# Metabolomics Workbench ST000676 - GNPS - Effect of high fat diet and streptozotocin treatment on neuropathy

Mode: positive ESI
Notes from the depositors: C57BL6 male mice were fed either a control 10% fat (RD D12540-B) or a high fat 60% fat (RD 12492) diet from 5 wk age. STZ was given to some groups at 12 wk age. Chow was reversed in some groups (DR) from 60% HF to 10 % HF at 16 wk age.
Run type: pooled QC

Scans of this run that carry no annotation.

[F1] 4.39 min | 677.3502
617.181 [1000];
677.352 [798];
579.532 [109];
59.062 [68];
579.561 [64];
616.201 [58];
617.444 [57];
618.185 [36];
184.073 [34];
101.111 [33];
543.383 [29];
617.414 [25];
619.422 [23]

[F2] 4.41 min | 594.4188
577.392 [1000];
594.414 [854];
559.474 [358];
119.085 [304];
541.463 [164];
279.234 [125];
577.473 [88];
577.501 [84];
443.321 [66];
523.463 [54];
457.290 [40];
523.430 [36];
173.131 [27];
513.473 [26]

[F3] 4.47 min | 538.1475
223.064 [1000];
281.051 [896];
538.146 [601];
521.122 [502];
207.031 [334];
299.060 [232];
297.083 [177];
503.102 [100];
397.370 [56];
480.271 [47];
283.043 [43];
431.070 [42];
387.308 [40];
503.397 [39]

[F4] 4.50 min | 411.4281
88.112 [1000];
411.431 [649];
324.329 [385];
393.375 [163];
149.020 [120];
394.276 [114];
151.028 [91];
311.300 [86];
150.028 [84];
394.301 [74];
394.288 [60];
263.230 [51];
301.143 [47];
152.027 [41]

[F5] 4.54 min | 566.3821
415.285 [1000];
549.358 [702];
177.090 [347];
281.208 [339];
119.084 [284];
456.342 [151];
263.196 [128];
221.188 [123];
474.358 [92];
219.175 [89];
367.272 [75];
355.256 [73];
171.113 [67];
549.457 [63]

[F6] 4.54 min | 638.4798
301.139 [1000];
621.308 [668];
638.473 [307];
597.410 [78];
360.323 [68];
377.085 [24]

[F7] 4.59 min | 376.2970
376.299 [1000];
359.318 [182];
341.271 [114];
341.306 [114];
356.249 [97];
256.965 [77];
267.275 [73];
356.237 [52];
341.231 [38];
97.079 [14];
347.230 [13];
313.876 [12];
128.956 [8];
86.096 [6]

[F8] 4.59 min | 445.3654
427.253 [1000];
445.367 [719];
428.387 [579];
427.361 [259];
179.006 [194];
167.068 [165];
175.146 [124];
164.984 [114];
427.343 [77];
311.299 [49];
165.094 [48];
174.155 [37];
384.969 [37];
268.272 [31]

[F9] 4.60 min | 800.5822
782.572 [1000];
800.584 [861];
184.073 [186];
392.289 [23];
391.285 [21]

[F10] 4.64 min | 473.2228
417.159 [1000];
473.222 [450];
361.097 [187];
147.020 [167];
305.035 [85];
165.031 [75];
229.002 [74];
210.992 [53];
147.117 [40];
117.009 [28];
159.020 [27];
361.194 [23];
387.149 [20]

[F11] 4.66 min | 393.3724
149.023 [1000];
150.026 [956];
151.027 [619];
393.373 [241];
167.034 [141];
109.101 [136];
168.039 [128];
281.163 [116];
169.040 [90];
280.165 [49];
71.085 [47];
279.163 [41];
57.072 [40];
262.155 [39]

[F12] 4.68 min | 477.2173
417.159 [1000];
335.178 [701];
361.097 [521];
279.114 [379];
271.206 [250];
305.034 [212];
223.052 [205];
215.143 [142];
477.215 [114];
243.175 [53];
213.163 [49];
159.080 [34];
193.042 [33];
147.116 [27]

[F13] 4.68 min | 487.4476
487.443 [1000];
469.364 [704];
59.063 [355];
427.238 [199];
367.296 [161];
470.414 [104];
431.144 [100];
69.044 [70];
97.072 [59];
97.078 [53];
178.996 [48];
349.264 [45];
209.080 [35]

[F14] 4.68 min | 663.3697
663.371 [1000];
184.074 [151];
605.328 [89];
185.077 [63];
186.078 [38];
59.064 [34];
622.311 [31];
605.278 [26];
645.530 [20];
621.312 [20];
601.393 [13];
490.063 [12];
627.422 [10];
621.299 [10]

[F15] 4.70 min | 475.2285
419.167 [1000];
475.228 [683];
418.164 [288];
363.103 [61];
147.020 [57];
362.101 [38];
417.160 [32];
165.032 [27];
149.026 [21];
148.024 [21]

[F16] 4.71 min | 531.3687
531.367 [1000];
59.062 [92];
119.084 [34];
475.242 [18];
155.115 [16]

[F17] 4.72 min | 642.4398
625.324 [1000];
625.408 [133];
642.438 [119];
569.262 [105];
513.200 [102];
512.194 [92];
505.350 [49];
568.258 [48];
511.194 [33];
624.328 [27];
385.299 [26];
456.131 [24];
119.085 [23]

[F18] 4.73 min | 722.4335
621.311 [1000];
722.426 [813];
102.128 [263];
509.186 [86];
565.248 [66]

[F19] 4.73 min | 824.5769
806.571 [1000];
824.579 [965];
184.073 [210]

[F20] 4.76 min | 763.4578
143.154 [1000];
763.454 [601];
703.303 [367];
143.117 [101];
643.295 [73];
721.320 [52];
621.316 [43];
622.495 [34];
722.260 [33];
142.134 [22]

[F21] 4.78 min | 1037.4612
621.310 [1000];
1037.460 [699];
417.160 [195];
565.246 [160];
509.186 [89];
622.308 [46];
643.288 [39];
977.382 [32];
335.178 [32];
977.468 [27];
638.361 [25];
977.532 [25];
622.338 [23];
414.265 [21]

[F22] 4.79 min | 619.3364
509.183 [1000];
335.173 [811];
184.066 [300]

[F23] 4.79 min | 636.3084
621.312 [1000];
621.332 [773];
619.288 [726];
337.162 [586];
565.255 [405];
337.188 [312];
184.069 [231];
619.318 [106];
219.169 [63]

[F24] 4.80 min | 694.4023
694.401 [1000];
579.536 [473];
74.098 [102];
621.310 [23];
184.073 [16];
621.336 [12]

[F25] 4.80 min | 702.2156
702.216 [1000];
371.102 [597];
355.071 [537];
445.121 [431];
429.090 [428];
341.019 [252];
281.052 [155];
667.178 [132];
223.063 [130];
643.291 [105];
266.998 [100];
297.082 [94];
184.072 [42];
315.094 [35]

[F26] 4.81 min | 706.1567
373.100 [1000];
357.070 [849];
431.089 [727];
447.117 [682];
433.084 [540];
343.012 [442];
375.098 [441];
449.119 [436];
374.104 [426];
358.075 [407];
432.089 [373];
671.167 [367];
372.102 [367];
448.121 [367]

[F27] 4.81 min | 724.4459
623.318 [1000];
622.316 [364];
683.234 [262];
102.128 [242];
621.312 [124];
103.131 [71];
567.260 [43];
510.192 [39];
511.192 [37];
103.087 [33];
104.070 [27];
566.250 [25];
509.185 [21]

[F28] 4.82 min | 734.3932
621.310 [1000];
734.395 [876];
509.188 [59];
114.092 [42];
565.248 [30];
433.150 [23]

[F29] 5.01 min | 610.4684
431.389 [1000];
610.473 [560];
165.091 [233];
593.444 [120]

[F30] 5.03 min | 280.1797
150.026 [1000];
149.023 [992];
206.090 [172];
121.027 [61];
205.085 [56];
122.031 [37]
